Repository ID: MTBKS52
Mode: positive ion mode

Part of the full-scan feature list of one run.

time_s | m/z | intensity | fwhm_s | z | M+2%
962 | 675.667 | 3.5e1 | 12 | - | -
962 | 667.704 | 2.3e1 | 5 | - | -
962 | 102.090 | 1.8e1 | 7 | - | -
962 | 607.590 | 7.0e1 | 5 | - | -
962 | 551.537 | 6.9e1 | 14 | - | -
962 | 591.562 | 6.6e1 | 9 | - | -
962 | 577.551 | 6.2e1 | 8 | - | -
962 | 619.601 | 6.0e1 | 8 | - | -
962 | 397.296 | 5.5e1 | 12 | - | -
962 | 686.646 | 5.1e1 | 3 | - | -
962 | 555.569 | 4.8e1 | 12 | - | -
962 | 645.602 | 4.4e1 | 5 | - | -
962 | 653.694 | 3.0e1 | 2 | - | -
962 | 730.705 | 2.7e1 | 4 | - | -
962 | 701.652 | 2.3e1 | 5 | - | -
962 | 454.442 | 2.3e1 | 7 | - | -
962 | 223.992 | 1.8e1 | 4 | - | -
963 | 659.630 | 4.9e1 | 3 | - | -
963 | 640.580 | 3.6e1 | 4 | - | -
963 | 682.624 | 3.5e1 | 6 | - | -
963 | 676.667 | 6.5e1 | 19 | - | -
963 | 143.961 | 6.0e1 | 19 | - | -
963 | 656.620 | 5.2e1 | 8 | - | -
963 | 549.511 | 5.0e1 | 4 | - | -
963 | 569.572 | 4.7e1 | 3 | - | -
963 | 694.714 | 4.4e1 | 4 | - | -
963 | 541.554 | 4.4e1 | 5 | - | -
963 | 702.687 | 4.4e1 | 6 | - | -
963 | 699.656 | 2.7e1 | 4 | - | -
963 | 170.099 | 1.8e1 | 11 | - | -
964 | 553.553 | 6.5e1 | 13 | - | -
964 | 688.670 | 6.4e1 | 13 | - | -
964 | 498.499 | 5.9e1 | 15 | - | -
964 | 589.540 | 4.2e1 | 8 | - | -
964 | 719.723 | 2.2e1 | 4 | - | -
964 | 514.433 | 1.5e1 | 5 | - | -
964 | 674.662 | 6.8e1 | 4 | - | -
964 | 631.603 | 5.7e1 | 8 | - | -
964 | 265.967 | 5.0e1 | 2 | - | -
964 | 525.523 | 4.5e1 | 8 | - | -
964 | 527.545 | 3.0e1 | 3 | - | -
964 | 149.934 | 1.2e1 | 3 | - | -
965 | 184.988 | 5.8e1 | 9 | - | -
965 | 704.701 | 4.8e1 | 19 | - | -
965 | 587.529 | 3.5e1 | 6 | - | -
965 | 186.147 | 1.3e1 | 3 | - | -
966 | 539.527 | 5.2e1 | 3 | - | -
966 | 583.587 | 4.9e1 | 5 | - | -
966 | 494.477 | 4.1e1 | 4 | - | -
966 | 720.729 | 3.4e1 | 5 | - | -
966 | 740.697 | 3.0e1 | 3 | - | -
966 | 507.469 | 2.9e1 | 5 | - | -
966 | 499.502 | 2.3e1 | 4 | - | -
966 | 707.736 | 1.5e1 | 5 | - | -
966 | 102.127 | 1.1e1 | 4 | - | -
966 | 633.610 | 6.3e1 | 19 | - | -
966 | 672.631 | 6.1e1 | 9 | - | -
966 | 657.606 | 3.9e1 | 8 | - | -
966 | 691.681 | 3.5e1 | 3 | - | -
966 | 530.467 | 2.8e1 | 15 | - | -
966 | 724.648 | 2.2e1 | 5 | - | -
966 | 129.988 | 2.2e1 | 12 | - | -
966 | 143.071 | 1.9e1 | 3 | - | -
966 | 341.266 | 1.8e1 | 4 | - | -
967 | 577.552 | 6.5e1 | 15 | - | -
967 | 680.683 | 5.0e1 | 4 | - | -
967 | 623.633 | 5.0e1 | 4 | - | -
967 | 725.706 | 2.4e1 | 8 | - | -
967 | 634.880 | 1.6e1 | 3 | - | -
967 | 619.434 | 1.6e1 | 5 | - | -
967 | 609.610 | 5.9e1 | 7 | - | -
967 | 652.665 | 5.8e1 | 4 | - | -
967 | 603.568 | 5.3e1 | 7 | - | -
967 | 575.533 | 4.9e1 | 12 | - | -
967 | 730.717 | 4.1e1 | 14 | - | -
967 | 625.642 | 3.9e1 | 4 | - | -
967 | 643.595 | 3.7e1 | 12 | - | -
967 | 103.962 | 3.0e1 | 3 | - | -
967 | 681.700 | 2.4e1 | 4 | - | -
967 | 472.491 | 2.0e1 | 4 | - | -
968 | 615.558 | 4.4e1 | 8 | - | -
968 | 700.664 | 4.2e1 | 5 | - | -
968 | 689.674 | 3.9e1 | 7 | - | -
968 | 136.024 | 1.9e1 | 11 | - | -
968 | 113.016 | 1.9e1 | 8 | - | -
968 | 682.726 | 1.7e1 | 4 | - | -
968 | 752.711 | 1.6e1 | 4 | - | -
968 | 489.421 | 1.1e1 | 4 | - | -
968 | 674.654 | 6.9e1 | 18 | - | -
968 | 539.536 | 6.0e1 | 43 | - | -
968 | 546.500 | 6.0e1 | 13 | - | -
968 | 508.492 | 5.9e1 | 3 | - | -
968 | 643.612 | 3.5e1 | 7 | - | -
968 | 566.884 | 2.5e1 | 5 | - | -
968 | 399.309 | 2.2e1 | 5 | - | -
968 | 741.883 | 1.2e1 | 5 | - | -
969 | 621.618 | 7.3e1 | 16 | - | -
969 | 718.708 | 4.3e1 | 8 | - | -
969 | 115.085 | 1.2e1 | 4 | - | -
969 | 512.515 | 6.6e1 | 7 | - | -
